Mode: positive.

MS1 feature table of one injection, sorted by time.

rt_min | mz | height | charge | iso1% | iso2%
16.41 | 489.418 | 1.0e1 | - | - | -
16.42 | 645.618 | 2.0e1 | - | - | -
16.42 | 575.544 | 1.8e1 | - | - | -
16.42 | 355.289 | 1.2e1 | - | - | -
16.42 | 112.517 | 1.1e1 | - | - | -
16.43 | 600.540 | 2.0e1 | - | - | -
16.44 | 273.174 | 3.1e1 | - | - | -
16.44 | 616.578 | 3.0e1 | - | - | -
16.44 | 550.541 | 2.6e1 | - | - | -
16.44 | 704.711 | 1.8e1 | - | - | -
16.44 | 613.191 | 1.6e1 | - | - | -
16.44 | 683.638 | 1.5e1 | - | - | -
16.44 | 112.116 | 6.6e0 | - | - | -
16.45 | 638.658 | 3.0e1 | - | - | -
16.45 | 666.670 | 2.0e1 | - | - | -
16.46 | 592.576 | 3.2e1 | - | - | -
16.46 | 522.492 | 2.4e1 | - | - | -
16.46 | 215.131 | 2.3e1 | - | - | -
16.46 | 183.197 | 6.1e0 | - | - | -
16.46 | 566.573 | 3.7e1 | - | - | -
16.46 | 562.542 | 3.2e1 | - | - | -
16.46 | 624.214 | 3.1e1 | - | - | -
16.46 | 624.648 | 2.9e1 | - | - | -
16.46 | 413.284 | 2.2e1 | - | - | -
16.46 | 630.596 | 2.2e1 | - | - | -
16.46 | 626.584 | 1.8e1 | - | - | -
16.46 | 498.516 | 1.4e1 | - | - | -
16.46 | 527.502 | 9.1e0 | - | - | -
16.46 | 654.704 | 8.3e0 | - | - | -
16.46 | 185.114 | 7.2e0 | - | - | -
16.46 | 100.012 | 7.1e0 | - | - | -
16.47 | 662.653 | 2.8e1 | - | - | -
16.47 | 565.553 | 2.6e1 | - | - | -
16.47 | 540.552 | 2.2e1 | - | - | -
16.47 | 570.477 | 1.9e1 | - | - | -
16.48 | 636.650 | 3.6e1 | - | - | -
16.48 | 339.352 | 1.6e1 | - | - | -
16.48 | 506.480 | 1.2e1 | - | - | -
16.49 | 586.538 | 1.7e1 | - | - | -
16.49 | 149.932 | 1.2e1 | - | - | -
16.49 | 769.717 | 1.0e1 | - | - | -
16.50 | 650.656 | 2.8e1 | - | - | -
16.50 | 593.579 | 2.7e1 | - | - | -
16.50 | 610.637 | 2.5e1 | - | - | -
16.50 | 141.000 | 1.6e1 | - | - | -
16.50 | 825.713 | 1.0e1 | - | - | -
16.50 | 713.664 | 8.9e0 | - | - | -
16.51 | 648.650 | 3.8e1 | - | - | -
16.51 | 182.197 | 2.8e1 | - | - | -
16.51 | 605.576 | 2.5e1 | - | - | -
16.51 | 560.519 | 2.1e1 | - | - | -
16.51 | 649.644 | 1.9e1 | - | - | -
16.51 | 523.506 | 1.8e1 | - | - | -
16.51 | 558.510 | 1.8e1 | - | - | -
16.51 | 157.088 | 1.5e1 | - | - | -
16.51 | 149.030 | 1.3e1 | - | - | -
16.51 | 677.698 | 1.0e1 | - | - | -
16.52 | 102.095 | 1.9e1 | - | - | -
16.52 | 145.969 | 1.6e1 | - | - | -
16.52 | 673.650 | 1.5e1 | - | - | -
16.52 | 487.376 | 1.3e1 | - | - | -
16.52 | 611.188 | 2.3e1 | - | - | -
16.52 | 561.534 | 1.7e1 | - | - | -
16.52 | 530.484 | 8.1e0 | - | - | -
16.53 | 618.593 | 3.7e1 | - | - | -
16.53 | 568.582 | 3.2e1 | - | - | -
16.53 | 103.958 | 2.7e1 | - | - | -
16.53 | 696.647 | 1.6e1 | - | - | -
16.53 | 111.518 | 1.4e1 | - | - | -
16.53 | 768.705 | 1.2e1 | - | - | -
16.53 | 158.968 | 9.1e0 | - | - | -
16.53 | 585.584 | 8.8e0 | - | - | -
16.54 | 492.450 | 1.3e1 | - | - | -
16.54 | 520.484 | 1.2e1 | - | - | -
16.54 | 706.732 | 1.0e1 | - | - | -
16.54 | 877.729 | 9.5e0 | - | - | -
16.54 | 744.730 | 9.1e0 | - | - | -
16.54 | 715.208 | 8.1e0 | - | - | -
16.55 | 550.545 | 2.7e1 | - | - | -
16.55 | 577.553 | 2.1e1 | - | - | -
16.55 | 250.181 | 1.8e1 | - | - | -
16.55 | 549.510 | 1.6e1 | - | - | -
16.55 | 570.601 | 1.2e1 | - | - | -
16.55 | 173.084 | 7.1e0 | - | - | -
16.56 | 610.195 | 2.2e1 | - | - | -
16.56 | 406.333 | 2.0e1 | - | - | -
16.56 | 494.468 | 1.2e1 | - | - | -
16.56 | 627.551 | 1.2e1 | - | - | -
16.56 | 598.518 | 1.1e1 | - | - | -
16.56 | 355.289 | 1.0e1 | - | - | -
16.57 | 632.603 | 2.9e1 | - | - | -
16.57 | 631.597 | 2.8e1 | - | - | -
16.57 | 184.985 | 1.9e1 | - | - | -
16.57 | 647.633 | 1.8e1 | - | - | -
16.57 | 567.583 | 1.8e1 | - | - | -
16.57 | 559.506 | 1.4e1 | - | - | -
16.57 | 651.657 | 1.8e1 | - | - | -
16.57 | 215.134 | 1.3e1 | - | - | -
16.57 | 301.165 | 1.2e1 | - | - | -
16.57 | 331.206 | 9.1e0 | - | - | -
16.57 | 112.118 | 4.7e0 | - | - | -
16.58 | 578.573 | 3.4e1 | - | - | -
16.58 | 551.537 | 2.4e1 | - | - | -
16.58 | 534.506 | 2.0e1 | - | - | -
16.58 | 565.565 | 2.0e1 | - | - | -
16.58 | 613.548 | 1.6e1 | - | - | -
16.59 | 616.579 | 3.3e1 | - | - | -
16.59 | 612.653 | 1.6e1 | - | - | -
16.59 | 124.083 | 1.0e1 | - | - | -
16.59 | 149.935 | 1.0e1 | - | - | -
16.59 | 100.016 | 6.1e0 | - | - | -
16.60 | 582.603 | 3.7e1 | - | - | -
16.60 | 552.542 | 3.0e1 | - | - | -
16.60 | 536.517 | 1.9e1 | - | - | -
16.60 | 505.453 | 1.0e1 | - | - | -
16.61 | 572.508 | 1.6e1 | - | - | -
16.61 | 586.544 | 1.2e1 | - | - | -
16.61 | 530.449 | 9.5e0 | - | - | -
16.61 | 687.681 | 7.1e0 | - | - | -
16.61 | 315.177 | 7.1e0 | - | - | -
16.62 | 594.611 | 3.5e1 | - | - | -
16.62 | 646.613 | 3.4e1 | - | - | -
16.62 | 620.615 | 3.3e1 | - | - | -
16.62 | 590.571 | 3.0e1 | - | - | -
16.62 | 496.496 | 1.8e1 | - | - | -
16.62 | 663.662 | 1.5e1 | - | - | -
16.62 | 259.158 | 1.2e1 | - | - | -
16.62 | 597.622 | 1.2e1 | - | - | -
16.62 | 331.206 | 9.1e0 | - | - | -
16.62 | 139.994 | 1.7e1 | - | - | -
16.62 | 569.597 | 1.2e1 | - | - | -
16.62 | 141.956 | 7.1e0 | - | - | -
16.63 | 604.575 | 3.6e1 | - | - | -
16.63 | 579.566 | 2.7e1 | - | - | -
16.63 | 555.563 | 1.7e1 | - | - | -
16.63 | 112.093 | 1.5e1 | - | - | -
16.63 | 547.502 | 1.4e1 | - | - | -
16.64 | 566.569 | 2.4e1 | - | - | -
16.64 | 540.565 | 2.4e1 | - | - | -
16.64 | 659.511 | 5.1e0 | - | - | -
16.64 | 513.401 | 4.1e0 | - | - | -
16.65 | 437.353 | 2.0e1 | - | - | -
16.65 | 549.516 | 1.7e1 | - | - | -
16.65 | 170.105 | 1.6e1 | - | - | -
16.65 | 637.642 | 1.6e1 | - | - | -
16.65 | 113.020 | 6.1e0 | - | - | -
16.66 | 632.618 | 3.4e1 | - | - | -
16.66 | 589.549 | 2.1e1 | - | - | -
16.66 | 601.564 | 1.3e1 | - | - | -
16.66 | 495.472 | 9.1e0 | - | - | -
16.66 | 129.992 | 8.8e0 | - | - | -
16.66 | 157.089 | 7.1e0 | - | - | -
16.67 | 647.619 | 2.1e1 | - | - | -
16.67 | 102.094 | 1.9e1 | - | - | -
16.67 | 563.531 | 1.7e1 | - | - | -
16.67 | 730.708 | 1.4e1 | - | - | -
16.67 | 100.513 | 1.1e1 | - | - | -
16.68 | 630.597 | 2.6e1 | - | - | -
16.68 | 657.610 | 1.8e1 | - | - | -
16.68 | 112.088 | 1.3e1 | - | - | -
16.68 | 559.489 | 1.3e1 | - | - | -
16.68 | 571.487 | 1.1e1 | - | - | -
16.68 | 928.242 | 8.1e0 | - | - | -
16.68 | 624.664 | 1.9e1 | - | - | -
16.68 | 511.487 | 1.0e1 | - | - | -
16.69 | 591.577 | 3.0e1 | - | - | -
16.69 | 646.604 | 2.9e1 | - | - | -
16.69 | 551.536 | 2.1e1 | - | - | -
16.69 | 406.330 | 1.8e1 | - | - | -
16.69 | 518.482 | 1.0e1 | - | - | -
16.70 | 562.536 | 2.9e1 | - | - | -
16.70 | 607.596 | 2.3e1 | - | - | -
16.70 | 570.584 | 1.3e1 | - | - | -
16.71 | 524.530 | 1.5e1 | - | - | -
16.71 | 149.934 | 1.4e1 | - | - | -
16.71 | 654.594 | 1.4e1 | - | - | -
16.71 | 533.483 | 1.2e1 | - | - | -
16.71 | 124.095 | 1.0e1 | - | - | -
16.71 | 826.690 | 7.1e0 | - | - | -
16.72 | 604.589 | 3.5e1 | - | - | -
16.72 | 674.654 | 2.2e1 | - | - | -
16.72 | 658.624 | 1.9e1 | - | - | -
16.72 | 681.655 | 1.2e1 | - | - | -
16.72 | 746.754 | 8.1e0 | - | - | -
16.73 | 631.588 | 2.1e1 | - | - | -
16.73 | 536.525 | 2.0e1 | - | - | -
16.73 | 112.113 | 8.1e0 | - | - | -
16.73 | 560.532 | 2.3e1 | - | - | -
16.73 | 510.507 | 1.7e1 | - | - | -
16.73 | 569.618 | 1.0e1 | - | - | -
16.73 | 519.475 | 6.1e0 | - | - | -
16.74 | 634.631 | 3.7e1 | - | - | -
16.74 | 633.619 | 2.4e1 | - | - | -
16.74 | 546.511 | 1.7e1 | - | - | -
16.74 | 147.937 | 1.3e1 | - | - | -
16.74 | 100.511 | 7.1e0 | - | - | -
16.75 | 617.579 | 2.6e1 | - | - | -
16.75 | 129.993 | 1.4e1 | - | - | -
16.75 | 513.523 | 1.0e1 | - | - | -
16.76 | 650.673 | 2.4e1 | - | - | -
